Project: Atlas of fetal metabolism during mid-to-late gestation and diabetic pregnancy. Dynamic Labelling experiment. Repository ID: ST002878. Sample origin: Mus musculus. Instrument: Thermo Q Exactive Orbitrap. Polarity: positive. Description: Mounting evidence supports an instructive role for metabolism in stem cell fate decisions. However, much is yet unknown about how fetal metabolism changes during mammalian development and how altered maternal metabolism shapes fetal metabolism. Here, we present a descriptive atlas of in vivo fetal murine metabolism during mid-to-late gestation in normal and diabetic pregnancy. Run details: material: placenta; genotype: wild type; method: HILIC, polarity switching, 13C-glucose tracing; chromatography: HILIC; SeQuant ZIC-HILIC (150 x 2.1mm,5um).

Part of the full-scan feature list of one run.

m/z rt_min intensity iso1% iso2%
196.060 6.79 2.6e4 - -
125.071 6.79 2.5e4 - -
98.060 6.79 2.4e4 - -
212.078 6.79 2.4e4 - -
232.081 6.79 2.4e4 - -
205.118 6.79 2.4e4 - -
214.071 6.79 2.1e4 - -
126.091 6.79 1.9e4 - -
179.033 6.79 1.9e4 - -
154.049 6.79 1.4e4 - -
123.117 6.79 1.4e4 - -
195.088 6.79 1.3e4 - -
97.076 6.79 1.2e4 - -
109.076 6.79 1.1e4 - -
80.050 6.79 1.1e4 - -
124.039 6.79 1.0e4 - -
369.022 6.79 8.4e3 - -
245.149 6.79 7.8e3 - -
89.060 6.79 7.7e3 - -
113.119 6.79 7.5e3 - -
100.112 6.79 6.7e3 - -
176.091 6.85 4.2e4 - -
810.131 6.85 3.7e4 - -
161.092 6.85 2.3e4 - -
230.078 6.85 1.9e4 - -
102.058 6.85 1.8e4 - -
187.060 6.85 1.7e4 - -
154.044 6.85 1.5e4 - -
113.071 6.85 1.0e4 - -
189.123 6.85 9.8e3 - -
212.127 6.85 7.9e3 - -
174.087 6.90 7.2e4 - -
252.144 6.90 6.7e4 - -
401.213 6.90 5.5e4 - -
367.164 6.90 4.9e4 - -
102.128 6.90 4.5e4 - -
83.061 6.90 4.4e4 - -
307.025 6.90 3.0e4 - -
209.072 6.90 2.8e4 - -
260.171 6.90 1.8e4 - -
215.102 6.90 1.5e4 - -
318.128 6.94 7.0e4 - -
111.055 6.94 6.9e4 - -
250.150 6.94 5.9e4 - -
138.066 6.94 2.6e4 - -
114.055 7.00 9.2e4 - -
469.196 7.00 6.9e4 - -
106.087 7.00 6.2e4 - -
231.145 7.00 4.6e4 - -
86.095 7.05 8.3e4 - -
445.161 7.05 5.8e4 - -
775.071 7.05 5.5e4 - -
91.053 7.05 3.2e4 - -
170.057 7.10 8.6e4 - -
452.178 7.10 8.1e4 - -
71.073 7.10 7.3e4 - -
71.072 7.10 4.7e4 - -
110.007 7.15 9.1e4 - -
87.079 7.15 8.6e4 - -
127.033 7.15 8.5e4 - -
72.056 7.15 7.8e4 - -
628.075 7.15 6.6e4 - -
98.982 7.15 6.0e4 - -
98.985 7.15 4.6e4 - -
240.099 7.15 4.5e4 - -
309.128 7.20 8.9e4 - -
487.197 7.20 5.2e4 - -
231.093 7.20 4.8e4 - -
235.042 7.25 3.0e4 - -
116.034 7.36 6.3e4 - -
90.092 7.36 5.7e4 - -
398.032 7.36 4.9e4 - -
330.138 7.36 2.8e4 - -
291.137 7.36 2.8e4 - -
112.116 7.36 2.5e4 - -
131.047 7.41 9.0e4 - -
92.017 7.41 6.8e4 - -
147.084 7.41 5.8e4 - -
789.129 7.41 3.9e4 - -
97.028 7.41 2.7e4 - -
128.082 7.41 2.2e4 - -
524.056 7.47 7.6e4 23 -
370.051 7.47 6.3e4 - -
428.035 7.47 6.0e4 - -
358.163 7.47 4.9e4 - -
367.149 7.47 4.6e4 - -
669.131 7.47 3.7e4 - -
941.082 7.47 2.1e4 - -
724.080 7.47 2.1e4 - -
73.901 7.47 1.9e4 - -
941.183 7.47 1.8e4 - -
690.110 7.47 1.7e4 - -
160.097 7.47 1.5e4 - -
203.055 7.47 1.3e4 - -
215.102 7.47 8.9e3 - -
113.118 7.47 8.7e3 - -
278.124 7.52 8.1e4 - -
127.086 7.52 3.3e4 - -
163.061 7.52 2.0e4 - -
124.052 7.52 1.2e4 - -
